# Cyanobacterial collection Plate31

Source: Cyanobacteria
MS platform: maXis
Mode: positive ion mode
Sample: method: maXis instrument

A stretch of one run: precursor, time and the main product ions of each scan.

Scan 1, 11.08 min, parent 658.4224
Peak m/z | INTENSITY
105.0730 | 3.5
140.0633 | 2.8
148.9648 | 3.5
153.0687 | 3.4
189.0139 | 3.2
190.1621 | 2.8
213.1264 | 3.2
218.9299 | 2.8
245.2304 | 3.5
250.1888 | 3.2
293.8633 | 3.1
297.7174 | 3.0
306.2773 | 3.1
309.8543 | 3.0
349.2042 | 3.0
394.0826 | 4.9
430.2097 | 50.0
431.2121 | 10.5
432.2066 | 29.4
433.2122 | 4.4
446.3896 | 3.2
500.2176 | 3.0
589.0750 | 3.4
599.2869 | 2.9
608.2213 | 3.9
655.4989 | 3.1
656.4050 | 3.0
658.4164 | 100.0

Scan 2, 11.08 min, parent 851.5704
Peak m/z | INTENSITY
158.9599 | 8.9
161.0824 | 9.4
226.9497 | 17.2
253.1345 | 8.3
290.2105 | 9.0
362.2415 | 9.0
380.2827 | 8.3
398.2022 | 8.3
411.2383 | 8.0
414.2154 | 17.0
432.2280 | 45.3
433.2286 | 32.7
434.2345 | 10.3
535.3736 | 8.5
554.3074 | 9.4
560.4538 | 8.0
567.3207 | 11.7
568.9098 | 9.2
582.3174 | 9.0
591.2604 | 9.2
591.3040 | 13.8
609.3073 | 8.1
647.4792 | 8.5
809.5497 | 9.7
833.5491 | 17.0
848.6876 | 10.4
849.5544 | 12.2
851.5648 | 100.0

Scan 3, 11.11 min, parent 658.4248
Peak m/z | INTENSITY
122.9505 | 3.5
164.9422 | 3.6
174.1173 | 4.2
242.9234 | 3.9
246.1351 | 3.6
249.1072 | 4.1
252.8825 | 4.0
255.1430 | 3.7
348.2431 | 5.9
385.3098 | 3.8
394.2354 | 8.9
398.8738 | 4.0
429.3161 | 3.6
430.2088 | 51.3
431.2089 | 18.7
432.2093 | 22.1
433.2114 | 6.5
448.2165 | 3.7
490.4020 | 3.6
545.8130 | 3.6
590.4785 | 5.0
615.3247 | 3.6
629.6749 | 3.5
655.4279 | 5.5
655.5606 | 3.9
656.4332 | 4.8
656.5501 | 3.5
658.4180 | 100.0

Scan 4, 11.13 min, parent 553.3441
Peak m/z | INTENSITY
111.1200 | 5.2
279.1926 | 6.1
329.2468 | 5.2
441.2148 | 19.8
442.2130 | 5.1
497.2788 | 100.0
498.2819 | 48.2
499.2817 | 12.8
550.4971 | 4.2
550.6281 | 5.4
551.4700 | 4.4
551.6257 | 4.9

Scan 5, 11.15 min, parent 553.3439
Peak m/z | INTENSITY
385.1432 | 5.2
441.2154 | 21.7
442.2251 | 6.9
443.2260 | 4.3
497.2796 | 100.0
498.2807 | 38.2
499.2859 | 8.6
550.6196 | 5.3
551.6078 | 5.4

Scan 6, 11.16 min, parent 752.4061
Peak m/z | INTENSITY
159.1235 | 8.1
216.9206 | 8.1
267.1778 | 8.6
301.2136 | 8.4
310.0475 | 8.1
362.9328 | 8.9
379.9302 | 8.9
435.1674 | 8.1
441.2917 | 8.4
447.8843 | 15.0
478.2229 | 8.1
503.2453 | 8.1
525.3507 | 8.9
529.4093 | 9.8
549.4930 | 12.5
553.2083 | 9.1
568.2890 | 10.6
640.3228 | 9.8
685.5057 | 8.6
693.3286 | 10.9
696.3564 | 10.2
709.3760 | 100.0
710.3810 | 58.2
711.3786 | 64.2
712.3740 | 24.7
713.3844 | 12.5
749.5093 | 22.9
750.5126 | 20.8

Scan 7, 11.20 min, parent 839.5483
Peak m/z | INTENSITY
206.1300 | 11.0
226.9514 | 15.1
298.8066 | 10.3
363.9210 | 9.0
371.1666 | 8.6
377.1142 | 8.6
494.3320 | 8.8
503.2409 | 13.8
522.2792 | 8.8
539.2620 | 9.9
565.2446 | 13.6
565.3106 | 9.7
565.4633 | 9.0
566.2817 | 29.9
567.1351 | 9.3
567.2903 | 100.0
567.8036 | 9.5
568.2964 | 54.8
569.3002 | 11.0
570.3125 | 11.0
598.9598 | 9.0
636.4390 | 8.8
702.8551 | 17.0
721.5510 | 9.2
835.5556 | 9.7
836.4683 | 11.8
837.5757 | 20.6
839.5452 | 86.0

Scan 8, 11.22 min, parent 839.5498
Peak m/z | INTENSITY
226.9529 | 22.6
362.9232 | 4.5
521.2299 | 4.2
522.2523 | 4.3
565.2451 | 5.9
566.2864 | 33.4
567.2933 | 100.0
568.2972 | 40.2
569.2938 | 5.0
634.8806 | 8.4
702.8683 | 6.5
836.5671 | 4.8
839.5400 | 46.4

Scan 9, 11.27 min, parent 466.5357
Peak m/z | INTENSITY
116.0682 | 2.6
152.1040 | 3.4
158.9665 | 3.6
214.2565 | 3.3
215.2459 | 2.9
219.2029 | 3.3
221.2319 | 3.5
229.2093 | 3.2
230.2198 | 2.8
242.2863 | 3.4
244.9491 | 3.1
254.2876 | 4.0
256.2591 | 3.8
271.3240 | 2.7
301.1952 | 2.6
319.3598 | 3.1
338.3711 | 2.7
352.8182 | 3.1
380.4570 | 4.1
385.3992 | 3.1
404.7217 | 3.1
423.1729 | 2.8
453.3122 | 3.0
463.3161 | 2.5
464.0790 | 2.6
464.5161 | 4.3
466.5347 | 100.0

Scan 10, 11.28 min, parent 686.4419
Peak m/z | INTENSITY
133.0668 | 13.4
139.0325 | 12.1
200.0711 | 12.6
235.1348 | 12.3
243.9440 | 13.1
263.1192 | 13.1
273.1925 | 15.6
311.2530 | 13.7
361.2349 | 21.2
363.2266 | 12.3
379.9283 | 18.2
428.0137 | 12.1
428.2772 | 12.1
429.2481 | 12.9
430.2095 | 18.0
432.2114 | 19.0
447.3445 | 12.9
617.4811 | 24.9
619.4977 | 13.1
620.3513 | 13.7
666.7064 | 12.3
682.9557 | 13.4
683.5613 | 19.8
684.2722 | 12.6
684.4429 | 46.6
684.5173 | 20.9
684.5670 | 22.0
686.4435 | 100.0

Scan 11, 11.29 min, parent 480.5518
Peak m/z | INTENSITY
196.1009 | 3.5
217.0853 | 3.4
224.2425 | 3.3
224.8509 | 3.6
226.9148 | 3.3
228.2359 | 3.7
237.8697 | 5.7
242.2910 | 7.4
254.2867 | 18.3
256.2589 | 4.4
258.2764 | 6.9
274.0700 | 3.4
286.2785 | 3.6
299.8549 | 3.6
312.1332 | 3.6
349.1176 | 3.5
366.4139 | 3.5
380.7655 | 3.7
414.2682 | 3.8
424.4817 | 4.1
432.3869 | 3.8
444.8158 | 4.9
457.7698 | 3.6
464.5224 | 17.7
476.2804 | 4.3
477.4060 | 3.6
478.4857 | 4.5
480.5511 | 100.0

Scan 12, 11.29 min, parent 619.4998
Peak m/z | INTENSITY
121.0647 | 9.6
143.0854 | 8.1
175.1146 | 9.4
286.3055 | 9.4
286.9996 | 10.2
288.1775 | 8.1
311.1740 | 9.6
315.2020 | 9.6
336.9393 | 9.6
337.1841 | 8.1
339.1934 | 9.2
363.2518 | 18.5
450.2681 | 8.3
464.3552 | 10.2
485.2128 | 9.0
491.3642 | 10.0
494.5602 | 9.0
521.2725 | 9.8
535.8131 | 11.5
556.0732 | 9.0
561.2816 | 16.5
604.6359 | 9.8
615.4354 | 10.6
616.3530 | 9.8
616.4936 | 19.6
617.3915 | 11.2
617.4734 | 75.2
619.5065 | 100.0

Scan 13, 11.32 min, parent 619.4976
Peak m/z | INTENSITY
91.0515 | 9.4
109.1034 | 9.6
133.0610 | 9.3
256.0624 | 8.9
303.1886 | 9.6
320.8595 | 10.4
340.3682 | 8.9
345.2467 | 8.9
361.1703 | 10.2
361.2398 | 25.4
362.2366 | 8.9
363.2519 | 34.3
364.2531 | 16.3
382.4125 | 11.4
453.1804 | 10.4
487.2077 | 10.8
490.5785 | 10.4
492.8116 | 10.4
516.4470 | 11.2
520.5892 | 9.4
549.4362 | 9.1
561.2734 | 20.9
562.2823 | 12.8
592.2517 | 9.3
615.3195 | 9.1
617.4747 | 41.7
617.5403 | 32.9
619.4930 | 100.0

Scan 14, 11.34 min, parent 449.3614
Peak m/z | INTENSITY
107.9588 | 6.2
178.9933 | 6.6
226.9542 | 20.7
241.1982 | 6.2
243.9378 | 6.4
244.9465 | 9.6
297.9746 | 6.8
310.9654 | 13.2
318.2052 | 6.4
345.8548 | 8.4
367.4223 | 7.1
395.8263 | 8.9
401.3014 | 7.1
447.1967 | 7.1
447.2786 | 27.4
447.3181 | 6.4
447.3516 | 7.0
449.3556 | 100.0

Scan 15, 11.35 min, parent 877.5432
Peak m/z | INTENSITY
156.1171 | 14.6
226.9497 | 24.2
298.3011 | 12.9
371.1589 | 17.9
450.3630 | 15.0
494.2612 | 12.9
533.2496 | 15.5
534.2546 | 29.0
535.2687 | 35.1
536.2558 | 14.2
559.2665 | 52.9
560.2628 | 18.7
561.2809 | 22.9
587.2604 | 12.4
593.2644 | 13.9
594.2689 | 23.1
595.2783 | 25.0
619.2866 | 61.2
620.2936 | 33.8
621.2989 | 16.8
872.5518 | 17.9
872.5956 | 14.8
873.5800 | 98.5
873.6742 | 19.6
874.5020 | 14.4
874.5805 | 56.6
875.5256 | 100.0
877.5407 | 39.0

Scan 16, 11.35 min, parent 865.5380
Peak m/z | INTENSITY
110.9927 | 9.6
149.0885 | 10.9
158.9601 | 9.6
184.8829 | 9.6
209.1067 | 10.9
226.9481 | 17.2
277.1745 | 10.5
305.1702 | 10.0
317.1339 | 11.3
389.1472 | 10.5
403.2494 | 11.1
447.8914 | 10.0
519.3723 | 11.3
522.3292 | 10.0
533.2551 | 63.8
534.2515 | 20.9
565.2846 | 10.2
580.3007 | 12.6
582.3137 | 11.5
592.2729 | 44.7
593.2732 | 100.0
594.2702 | 31.6
600.4266 | 10.0
672.9113 | 9.8
803.5706 | 14.4
832.4495 | 11.1
862.5602 | 22.2
862.6935 | 14.4

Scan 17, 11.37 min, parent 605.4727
Peak m/z | INTENSITY
226.9564 | 13.3
235.0965 | 9.3
237.1087 | 8.9
293.2126 | 10.0
294.2290 | 8.5
295.0797 | 10.6
301.1688 | 9.1
301.2103 | 8.3
308.1930 | 8.7
308.3293 | 8.5
313.2800 | 8.9
325.2170 | 8.7
328.2749 | 9.5
331.2710 | 11.0
350.9452 | 11.7
407.4339 | 10.2
488.7123 | 8.5
507.9936 | 9.1
540.4428 | 9.1
559.2446 | 10.6
590.6470 | 10.2
594.8335 | 9.5
601.4776 | 11.2
603.4133 | 25.0
603.4666 | 33.3
603.5391 | 23.7
603.9108 | 10.8
605.4783 | 100.0

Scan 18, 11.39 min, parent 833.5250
Peak m/z | INTENSITY
186.9975 | 10.3
226.9534 | 13.3
241.1340 | 8.7
242.1458 | 8.9
243.9390 | 12.0
267.1550 | 9.5
269.1381 | 8.9
301.2274 | 9.5
400.2007 | 12.4
401.1956 | 11.8
418.1490 | 10.6
418.2115 | 42.2
419.2116 | 13.9
428.3398 | 12.6
508.2890 | 8.7
518.2269 | 11.0
566.8878 | 10.3
594.3188 | 12.6
614.7233 | 8.9
641.3908 | 9.1
729.4169 | 9.7
773.4901 | 12.8
774.4949 | 10.1
815.5036 | 15.9
816.5090 | 10.6
830.5948 | 19.7
831.6165 | 11.6
833.5181 | 100.0

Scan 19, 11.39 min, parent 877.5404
Peak m/z | INTENSITY
430.9139 | 9.2
485.2274 | 8.1
492.2443 | 8.3
505.2429 | 8.2
519.2219 | 8.0
520.2631 | 9.1
521.2714 | 10.0
534.2606 | 7.8
535.2593 | 14.9
559.2692 | 90.5
559.3959 | 7.8
560.2697 | 50.0
561.2617 | 13.6
566.8997 | 10.0
587.2632 | 21.2
588.2671 | 13.8
589.2802 | 11.3
593.2703 | 17.3
594.2714 | 18.7
595.2763 | 16.6
596.2923 | 10.7
619.2900 | 90.7
620.2921 | 30.6
621.2867 | 10.8
873.5751 | 47.7
874.5778 | 27.5
875.5342 | 100.0
877.5339 | 36.0

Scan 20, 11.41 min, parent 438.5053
Peak m/z | INTENSITY
105.0646 | 3.0
168.9947 | 2.6
195.2144 | 4.5
214.2506 | 11.6
226.9435 | 2.9
242.2814 | 3.8
249.2259 | 3.4
256.8523 | 4.7
268.2057 | 4.3
270.3160 | 3.0
281.8425 | 3.3
283.0231 | 2.6
356.8705 | 3.1
360.3719 | 2.8
371.1647 | 3.1
371.2505 | 3.2
373.1665 | 3.1
403.7487 | 3.3
409.3627 | 4.6
415.1858 | 3.4
436.2541 | 2.7
436.3622 | 2.9
436.6876 | 3.0
438.4999 | 100.0

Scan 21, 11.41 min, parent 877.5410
Peak m/z | INTENSITY
226.9479 | 6.6
447.2610 | 5.1
459.2115 | 5.5
506.3227 | 7.8
534.2595 | 6.3
559.2664 | 89.0
559.3336 | 5.0
560.2731 | 20.6
561.2778 | 12.1
571.2797 | 5.1
587.2586 | 25.8
588.2680 | 7.1
589.2653 | 5.3
591.2538 | 7.6
592.2496 | 5.5
593.2728 | 4.8
594.2829 | 17.5
595.2779 | 14.9
619.2847 | 43.9
620.2906 | 25.1
621.2766 | 6.8
872.5497 | 6.6
873.5785 | 24.8
874.5834 | 13.4
875.3669 | 5.9
875.5213 | 100.0
875.6489 | 10.7
877.5386 | 25.6

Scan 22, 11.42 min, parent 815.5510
Peak m/z | INTENSITY
122.0998 | 10.7
226.9474 | 16.0
233.0797 | 10.0
273.1729 | 16.5
423.2459 | 11.6
484.3511 | 12.2
507.2870 | 16.0
535.2710 | 12.0
536.2672 | 16.3
545.4350 | 10.9
559.3364 | 16.9
591.3026 | 16.3
677.7861 | 10.5
677.9692 | 13.8
739.3648 | 10.2
749.5161 | 37.0
750.5109 | 11.1
751.5173 | 15.6
771.5335 | 22.9
772.5298 | 32.7
797.5320 | 22.7
799.5486 | 13.1
811.5241 | 16.3
812.5770 | 16.9
813.4857 | 14.3
813.5797 | 13.6
813.8515 | 10.7
815.5419 | 100.0

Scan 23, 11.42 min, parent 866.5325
Peak m/z | INTENSITY
109.1011 | 7.4
124.9510 | 6.2
133.0951 | 5.3
158.9677 | 6.0
226.9497 | 6.0
233.1557 | 5.8
256.0650 | 6.5
256.2115 | 5.3
305.1746 | 9.2
409.2862 | 6.9
446.2666 | 6.2
492.2628 | 5.9
533.2538 | 38.9
534.2405 | 8.5
549.4769 | 7.1
580.3189 | 14.3
581.3113 | 23.7
582.2868 | 7.7
583.3491 | 7.4
592.2642 | 46.8
593.2706 | 100.0
594.2751 | 17.1
671.9507 | 6.0
803.5363 | 5.6
851.5247 | 7.0
852.5359 | 6.8
853.5169 | 6.7
863.5073 | 12.1

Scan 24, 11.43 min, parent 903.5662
Peak m/z | INTENSITY
459.2141 | 9.1
460.2248 | 29.0
461.2259 | 18.0
492.2470 | 25.9
493.2572 | 16.9
494.2580 | 8.9
505.2221 | 12.4
515.2398 | 9.9
519.2343 | 23.3
520.2436 | 75.9
521.2499 | 26.9
522.2579 | 14.9
534.2454 | 8.0
547.2687 | 15.7
548.2727 | 12.4
575.2642 | 9.7
578.2883 | 11.4
591.2618 | 7.9
593.2760 | 11.6
594.2571 | 8.8
606.2822 | 32.3
607.2810 | 19.9
608.2921 | 11.0
635.2897 | 17.6
886.5507 | 14.3
899.5654 | 10.7
900.5726 | 21.8
903.5614 | 100.0

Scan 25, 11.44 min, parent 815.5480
Peak m/z | INTENSITY
68.0744 | 3.4
165.1264 | 3.9
178.0072 | 3.4
184.8887 | 3.5
198.1793 | 3.8
226.9512 | 5.0
259.1740 | 3.9
273.1771 | 3.7
281.1021 | 3.3
292.0717 | 4.0
525.5145 | 3.5
535.2693 | 4.9
537.2452 | 3.6
551.3004 | 5.9
577.3147 | 5.1
595.3168 | 3.4
743.5507 | 3.4
743.6158 | 3.5
749.5121 | 6.3
771.5234 | 10.3
772.5156 | 6.6
773.5270 | 4.2
797.5305 | 9.7
798.5430 | 6.2
799.5522 | 9.9
812.5770 | 5.4
813.6368 | 6.0
815.5426 | 100.0

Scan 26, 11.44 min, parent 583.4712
Peak m/z | INTENSITY
106.0710 | 4.5
174.0281 | 4.4
183.1312 | 5.7
215.2412 | 4.8
226.9542 | 7.9
243.9371 | 5.7
254.9301 | 4.2
294.9494 | 5.0
305.2526 | 4.7
311.2986 | 4.1
318.2200 | 4.1
319.3287 | 4.5
325.2025 | 4.2
327.1418 | 4.4
327.2279 | 100.0
327.7231 | 4.3
328.2282 | 12.7
329.2413 | 6.9
349.3174 | 4.2
440.5183 | 5.0
472.9578 | 4.5
482.5278 | 6.2
483.5400 | 4.9
564.5513 | 4.6
581.3770 | 7.1
583.4672 | 33.3

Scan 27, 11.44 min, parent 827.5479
Peak m/z | INTENSITY
109.0952 | 6.4
200.9656 | 7.7
226.9506 | 5.6
327.2764 | 5.9
352.7853 | 5.3
373.2599 | 6.9
376.7787 | 6.9
424.3001 | 5.3
506.3213 | 6.3
524.3472 | 5.6
537.2775 | 5.3
548.4854 | 6.0
555.4382 | 6.1
573.4764 | 5.9
627.3102 | 5.7
658.9434 | 6.9
783.5176 | 5.9
794.5802 | 6.1
799.5641 | 5.6
823.4033 | 8.2
823.5177 | 14.7
823.6146 | 7.0
824.5164 | 7.6
824.5546 | 7.2
825.5234 | 9.0
825.5701 | 12.9
825.6185 | 5.9
827.5460 | 100.0

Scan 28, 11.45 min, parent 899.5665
Peak m/z | INTENSITY
226.9468 | 17.2
460.2190 | 14.0
461.2359 | 11.6
492.2475 | 20.9
493.2534 | 11.4
505.2279 | 15.2
507.2737 | 12.3
519.2416 | 35.7
520.2465 | 39.1
521.2559 | 23.6
533.2463 | 13.4
534.2478 | 11.0
538.2583 | 10.7
550.2892 | 14.2
594.3111 | 38.5
595.3276 | 59.3
596.3369 | 19.0
597.3521 | 11.3
606.2823 | 35.8
607.2789 | 16.5
608.3690 | 11.2
635.2873 | 18.8
663.3853 | 10.9
867.5352 | 36.3
868.5423 | 15.5
885.5417 | 10.7
886.5615 | 10.7
899.5598 | 100.0

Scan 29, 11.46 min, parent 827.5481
Peak m/z | INTENSITY
81.0428 | 53.6
188.9498 | 47.4
227.0082 | 74.2
247.1883 | 50.5
254.1750 | 48.4
270.9673 | 64.9
275.2039 | 55.7
301.2824 | 49.5
345.3210 | 51.5
398.3545 | 55.7
505.9249 | 51.5
506.4562 | 76.3
507.6186 | 56.7
508.3319 | 52.6
522.4756 | 48.4
524.9626 | 47.4
528.6083 | 49.5
563.4714 | 78.4
581.4531 | 70.1
582.5751 | 47.4
584.5514 | 51.5
588.5042 | 49.5
726.8232 | 47.4
732.6302 | 48.4
783.7078 | 100.0
799.7285 | 63.9
824.7587 | 63.9
825.8112 | 56.7

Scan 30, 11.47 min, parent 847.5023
Peak m/z | INTENSITY
149.1702 | 12.4
333.1937 | 13.4
411.1767 | 11.9
460.3394 | 16.5
474.3550 | 13.1
483.6776 | 12.2
506.4475 | 24.8
520.3676 | 16.5
524.4564 | 15.6
537.4175 | 13.1
559.4079 | 100.0
560.4124 | 32.1
561.4196 | 19.5
578.4341 | 12.2
587.4121 | 36.0
619.4459 | 49.4
620.4496 | 47.7
621.4420 | 26.8
622.0305 | 13.1
637.4660 | 31.6
638.4250 | 12.4
693.5612 | 13.4
735.7044 | 12.9
743.8359 | 13.1
814.7408 | 14.4
843.7882 | 14.6
844.7548 | 15.1
845.7740 | 31.6
